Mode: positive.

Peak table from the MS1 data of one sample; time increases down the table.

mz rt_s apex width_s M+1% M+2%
236.073 623 6.2e3 5 - -
488.359 624 4.2e3 7 - -
620.438 625 3.6e3 4 - -
413.264 627 6.7e3 10 - -
220.023 628 6.1e3 3 - -
338.343 630 1.7e4 2 - -
167.991 630 8.2e3 2 - -
111.091 631 1.6e4 4 10 -
138.102 631 1.1e4 7 - -
150.102 631 7.7e3 7 - -
149.081 631 5.7e3 116 - -
97.076 632 1.1e4 5 - -
337.103 634 3.9e3 3 21 -
229.141 634 1.4e4 4 - -
488.359 634 4.9e3 5 - -
316.929 634 4.3e3 2 - -
190.108 634 4.2e3 7 - -
361.235 635 2.4e4 2 21 -
145.264 635 1.6e4 1 - -
149.931 635 1.5e4 2 - -
121.966 635 1.4e4 2 - -
185.115 635 1.1e4 4 - -
532.385 635 8.9e3 4 32 -
670.426 635 8.6e3 3 - -
301.074 635 8.4e3 3 21 -
447.903 635 7.6e3 2 - -
326.877 635 7.3e3 3 - -
425.215 635 6.8e3 3 24 -
254.141 635 5.9e3 3 - -
62.931 635 5.0e3 2 - -
243.941 635 4.4e3 3 - -
206.140 635 4.0e3 2 - -
175.097 635 3.6e3 6 - -
359.242 635 2.2e4 3 16 -
217.107 635 2.0e4 3 - -
166.107 635 1.9e4 6 - -
236.073 635 1.7e4 3 - -
148.088 635 1.5e4 3 - -
463.219 635 1.0e4 2 24 -
189.113 635 8.3e3 6 - -
162.102 635 6.5e3 6 - -
204.124 635 6.2e3 2 - -
100.112 635 5.8e3 6 - -
177.114 635 5.1e3 6 - -
561.412 635 4.2e3 3 - -
576.408 635 1.1e4 3 - -
110.071 635 8.5e3 171 - -
620.437 635 8.4e3 3 36 -
207.126 635 5.8e3 2 - -
802.523 636 2.5e4 2 41 -
823.529 636 2.3e4 2 - -
896.537 636 1.9e4 2 - -
854.569 636 1.6e4 3 - -
866.514 636 1.2e4 2 - -
912.521 636 2.7e4 1 - -
858.591 636 2.4e4 2 - -
797.518 636 2.0e4 2 - -
709.578 636 1.8e4 2 - -
855.509 636 1.6e4 1 - -
856.570 636 1.6e4 2 - -
818.595 636 1.5e4 2 - -
749.508 636 1.3e4 2 - -
894.542 636 9.3e3 2 - -
544.339 636 8.1e3 2 - -
922.560 636 5.7e3 1 - -
494.810 636 2.8e4 1 - -
792.055 636 2.6e4 2 - -
842.521 636 2.5e4 2 - -
750.042 636 2.5e4 1 - -
795.598 636 2.1e4 3 - -
594.483 636 1.9e4 2 41 -
425.789 636 1.8e4 2 - -
689.556 636 1.7e4 2 69 -
784.863 636 1.6e4 2 - -
328.895 636 1.6e4 1 - -
362.884 636 1.6e4 1 - -
825.537 636 1.4e4 2 80 -
529.726 636 1.4e4 1 - -
218.911 636 1.3e4 2 - -
868.518 636 1.3e4 2 - -
740.530 636 1.3e4 2 - -
721.475 636 1.2e4 2 - -
373.269 636 1.2e4 3 - -
800.643 636 1.1e4 2 - -
800.521 636 1.0e4 2 - -
234.886 636 1.0e4 2 - -
786.073 636 9.7e3 1 - -
784.069 636 9.2e3 1 - -
738.531 636 8.3e3 2 - -
799.079 636 5.8e3 1 - -
477.757 636 2.7e4 2 - -
718.581 636 2.7e4 2 36 -
339.219 636 2.4e4 2 - -
364.261 636 2.4e4 2 - -
463.741 636 2.4e4 2 - -
575.501 636 2.2e4 3 - -
720.555 636 2.1e4 2 - -
601.519 636 2.0e4 3 37 -
577.524 636 2.0e4 3 - -
405.791 636 1.9e4 2 65 -
362.763 636 1.9e4 1 - -
767.554 636 1.9e4 3 - -
765.553 636 1.9e4 2 - -
806.084 636 1.8e4 1 - -
721.584 636 1.8e4 2 - -
776.559 636 1.7e4 2 - -
384.289 636 1.7e4 2 - -
361.275 636 1.7e4 2 - -
716.520 636 1.7e4 2 - -
393.284 636 1.6e4 2 - -
385.281 636 1.5e4 2 - -
331.843 636 1.4e4 2 - -
797.628 636 1.4e4 2 - -
242.913 636 1.4e4 5 - -
346.258 636 1.3e4 2 - -
476.748 636 1.3e4 2 - -
831.547 636 1.3e4 2 - -
411.262 636 1.3e4 3 - -
731.597 636 1.3e4 2 - -
422.226 636 1.3e4 2 - -
391.268 636 1.2e4 2 - -
264.268 636 1.2e4 2 - -
473.727 636 1.2e4 2 - -
378.754 636 1.1e4 3 - -
216.950 636 1.1e4 2 - -
398.342 636 1.1e4 2 - -
794.079 636 1.1e4 1 - -
791.050 636 1.1e4 1 - -
490.812 636 1.1e4 3 - -
223.990 636 1.0e4 6 - -
822.643 636 9.7e3 2 - -
599.500 636 9.5e3 3 - -
548.410 636 9.3e3 3 - -
700.529 636 9.2e3 2 - -
456.755 636 8.9e3 2 - -
576.513 636 8.8e3 3 - -
371.464 636 8.5e3 2 - -
159.947 636 7.0e3 1 - -
387.279 636 6.4e3 2 - -
303.214 636 6.3e3 2 - -
719.426 636 5.9e3 2 - -
462.824 636 4.9e3 2 - -
100.957 637 2.1e4 3 - -
404.789 637 2.0e4 2 - -
627.534 637 1.9e4 3 40 -
394.750 637 1.7e4 2 - -
603.533 637 1.7e4 3 44 -
407.758 637 1.6e4 2 - -
625.517 637 1.4e4 3 49 -
702.542 637 1.2e4 2 - -
481.229 637 1.2e4 3 - -
344.300 637 1.0e4 2 - -
408.773 637 8.7e3 2 - -
701.551 637 8.4e3 3 - -
759.058 637 8.3e3 2 - -
395.758 637 7.8e3 2 - -
414.740 637 6.3e3 2 - -
300.893 637 6.1e3 2 - -
583.510 637 4.8e3 3 - -
124.957 637 2.2e4 4 - -
379.252 637 1.8e4 3 50 -
476.309 637 1.5e4 3 - -
421.227 637 1.2e4 3 - -
143.980 637 1.2e4 2 - -
303.882 637 9.5e3 7 - -
347.814 637 8.9e3 1 - -
382.246 637 8.2e3 3 - -
471.724 637 8.1e3 2 - -
420.769 637 6.9e3 2 - -
494.241 637 5.6e3 2 - -
200.973 637 5.0e3 3 - -
247.894 637 2.8e4 8 - -
163.990 637 2.0e4 2 - -
299.887 637 1.1e4 5 - -
173.929 637 6.9e3 10 - -
327.205 637 6.0e3 3 - -
463.260 637 5.8e3 2 - -
943.397 638 2.3e4 1 - -
135.993 638 3.9e3 3 - -
90.508 638 2.6e4 5 - -
115.962 638 2.1e4 5 - -
369.350 638 1.8e4 4 27 -
278.891 638 1.4e4 5 - -
126.970 638 1.4e4 4 - -
182.962 638 1.3e4 2 - -
127.967 638 8.2e3 4 - -
108.961 638 7.1e3 7 - -
245.914 638 6.0e3 5 - -
217.104 638 5.8e3 2 - -
184.985 638 5.2e3 7 - -
227.945 638 4.9e3 8 - -
132.903 638 4.5e3 3 - -
241.999 638 3.6e3 4 - -
174.955 638 2.6e4 3 - -
125.082 638 1.6e4 6 - -
141.002 638 1.3e4 2 - -
186.956 638 1.3e4 6 - -
238.943 638 1.2e4 3 - -
197.916 638 1.2e4 3 - -
163.098 638 1.1e4 5 - -
91.505 638 1.1e4 5 - -
165.113 638 1.0e4 5 - -
156.984 638 1.0e4 4 - -
99.513 638 9.6e3 6 - -
231.904 638 8.7e3 6 - -
149.083 638 8.3e3 5 - -
117.957 638 7.3e3 5 - -
101.950 638 7.2e3 7 - -
160.987 638 6.7e3 9 - -
254.915 638 6.7e3 2 - -
209.938 638 6.6e3 3 - -
481.240 638 6.0e3 3 - -
204.888 638 5.4e3 5 - -
296.861 638 5.0e3 3 - -
293.857 638 4.8e3 4 - -
189.114 638 4.7e3 4 - -
190.107 638 3.7e3 4 - -
247.167 639 1.9e4 4 - -
138.990 639 9.5e3 3 - -
201.975 639 6.3e3 3 - -
259.892 639 5.9e3 5 - -
226.911 639 5.2e3 2 - -
100.511 639 4.0e3 6 - -
118.065 639 1.6e4 11 - -
68.994 639 1.3e4 20 - -
272.933 639 9.5e3 10 - -
280.887 639 5.2e3 5 - -
69.994 639 4.1e3 4 - -
136.462 640 5.0e3 5 - -
154.004 640 4.8e3 15 - -
278.027 640 3.9e3 11 - -
111.983 640 2.0e4 17 - -
149.956 640 8.1e3 8 - -
261.891 640 5.9e3 5 - -
189.963 640 5.8e3 7 - -
262.915 640 5.2e3 4 - -
61.008 640 1.1e4 9 - -
203.919 640 3.6e3 8 - -
123.040 641 2.0e4 14 - -
82.014 641 9.3e3 14 - -
129.952 641 8.2e3 41 - -
275.888 641 1.9e4 9 - -
239.966 641 1.6e4 7 - -
392.814 641 1.5e4 7 12 -
167.549 641 5.0e3 16 - -
209.944 641 4.6e3 6 - -
167.013 641 2.3e4 19 - -
176.971 641 1.0e4 16 - -
244.949 642 5.9e3 3 - -
257.975 642 4.9e3 10 - -
297.873 642 1.1e4 12 - -
273.955 642 7.1e3 7 - -
73.532 642 5.8e3 10 - -
260.925 642 2.7e4 10 - -
156.042 642 9.9e3 11 - -
347.818 642 9.3e3 14 - -
237.907 642 7.4e3 3 - -
325.871 642 5.2e3 11 - -
256.954 642 4.5e3 3 - -
315.880 642 4.0e3 8 - -
89.941 643 6.1e3 16 - -
168.024 643 4.5e3 16 - -
372.872 643 4.1e3 10 31 -
233.965 643 3.7e3 5 - -
236.942 644 1.1e4 8 - -
248.897 644 6.8e3 3 - -
56.966 644 5.5e3 14 - -
244.949 644 5.2e3 6 - -
148.976 644 7.9e3 15 - -
165.047 644 6.3e3 21 16 -
226.955 644 4.9e3 9 - -
136.463 644 3.6e3 7 - -
191.941 645 7.1e3 50 - -
171.992 646 1.8e4 21 - -
102.013 646 4.2e3 27 - -
248.900 647 6.8e3 3 - -
237.910 647 5.2e3 5 - -
322.874 647 3.9e3 14 - -
177.950 647 1.4e4 46 - -
302.928 647 9.1e3 16 - -
363.895 647 4.0e3 16 - -
288.923 647 4.9e3 2 - -
218.974 648 1.5e4 21 - -
146.979 648 1.2e4 17 - -
98.512 649 8.9e3 22 - -
210.936 649 4.4e3 11 - -
307.904 649 6.3e3 63 - -
248.897 650 6.4e3 3 - -
202.997 650 4.2e3 21 - -
334.868 650 5.3e3 2 - -
258.887 651 1.4e4 28 - -
323.876 651 4.5e3 5 - -
236.939 651 9.7e3 4 - -
272.933 651 3.8e3 3 - -
318.898 651 1.1e4 21 12 -
288.923 651 4.1e3 6 - -
199.975 652 4.9e3 27 - -
175.535 652 4.4e3 24 - -
155.988 652 6.1e3 6 - -
157.464 652 3.8e3 22 - -
114.966 653 1.4e4 39 - -
252.971 653 4.3e3 14 - -
166.470 654 5.1e3 25 - -
295.878 654 5.0e3 7 - -
276.895 655 1.1e4 36 - -
152.997 655 3.9e3 18 - -
126.956 656 1.0e4 35 - -
193.927 656 4.1e3 10 - -
234.946 656 8.6e3 9 - -
334.871 656 7.3e3 20 - -
247.894 656 5.8e3 32 - -
129.068 656 5.0e3 31 - -
236.939 657 8.7e3 3 - -
261.898 657 6.5e3 3 - -
323.878 657 5.7e3 10 - -
114.074 657 2.0e4 22 - -
145.956 657 5.7e3 32 - -
295.881 657 5.0e3 3 - -
336.908 657 4.8e3 30 - -
232.930 657 4.5e3 3 - -
248.900 658 6.4e3 6 - -
277.863 658 6.0e3 3 - -
155.991 658 5.9e3 4 - -
246.861 658 4.5e3 8 - -
287.888 659 2.3e4 24 - -
72.938 659 4.7e3 48 - -
111.970 659 1.5e4 20 - -
261.895 659 5.7e3 2 - -
88.950 660 2.6e4 1 - -
198.938 660 1.9e4 2 - -
88.019 660 1.1e4 3 - -
100.110 660 1.0e4 2 - -
131.083 660 1.0e4 1 - -
77.036 660 9.6e3 2 - -
231.903 660 8.1e3 14 - -
368.841 660 7.3e3 2 - -
229.142 660 6.7e3 2 - -
317.052 660 4.1e3 1 - -
236.942 660 1.1e4 4 - -
246.864 660 4.5e3 7 - -
272.929 660 4.2e3 9 - -
325.915 660 4.0e3 13 - -
200.995 661 1.4e4 32 - -
295.880 661 4.9e3 5 - -
259.895 662 1.1e4 3 - -
260.922 663 6.6e3 5 - -
155.976 663 5.4e3 14 - -
246.861 663 4.3e3 2 - -
236.070 663 2.2e4 8 - -
193.927 663 4.0e3 13 - -
325.912 663 3.7e3 2 - -
248.900 664 5.9e3 12 - -
232.930 664 4.5e3 3 - -
184.986 664 4.2e3 3 - -
234.949 664 6.3e3 2 - -
305.900 664 5.6e3 29 - -
260.925 665 5.7e3 3 - -
259.895 665 9.1e3 2 - -
234.946 666 6.4e3 6 - -
247.891 666 5.1e3 6 - -
261.898 666 5.4e3 1 - -
97.968 666 2.1e4 8 - -
258.883 666 8.0e3 4 - -
325.912 667 3.9e3 5 - -
219.899 667 6.6e3 4 - -
295.880 669 4.6e3 4 - -
258.887 669 7.3e3 13 - -
260.922 669 5.5e3 7 - -
323.882 669 4.0e3 6 - -
260.925 671 5.1e3 4 - -
290.939 671 3.9e3 3 - -
261.895 672 5.0e3 4 - -
236.939 672 9.0e3 11 - -
259.895 673 6.0e3 2 - -
279.907 674 3.9e3 10 - -
220.166 674 3.8e3 6 - -
257.975 675 4.2e3 12 - -
260.925 675 5.6e3 8 - -
261.898 676 5.3e3 6 - -
231.904 676 4.3e3 3 - -
325.915 676 3.8e3 14 - -
219.896 676 5.8e3 3 - -
155.980 676 4.3e3 3 - -
290.941 677 4.7e3 3 - -
219.899 678 5.9e3 15 - -
257.975 678 4.6e3 6 - -
220.166 679 3.9e3 2 20 -
237.074 680 4.2e3 2 - -
248.900 680 4.4e3 4 - -
273.951 681 1.3e4 30 - -
191.938 681 4.7e3 4 23 -
220.169 681 4.1e3 2 - -
236.942 681 8.1e3 4 - -
272.933 681 4.0e3 3 - -
258.883 682 4.0e3 3 - -
261.901 682 4.3e3 2 - -
257.975 682 4.6e3 6 - -
276.899 683 4.1e3 3 - -
247.891 683 4.2e3 6 - -
260.922 684 4.4e3 7 - -
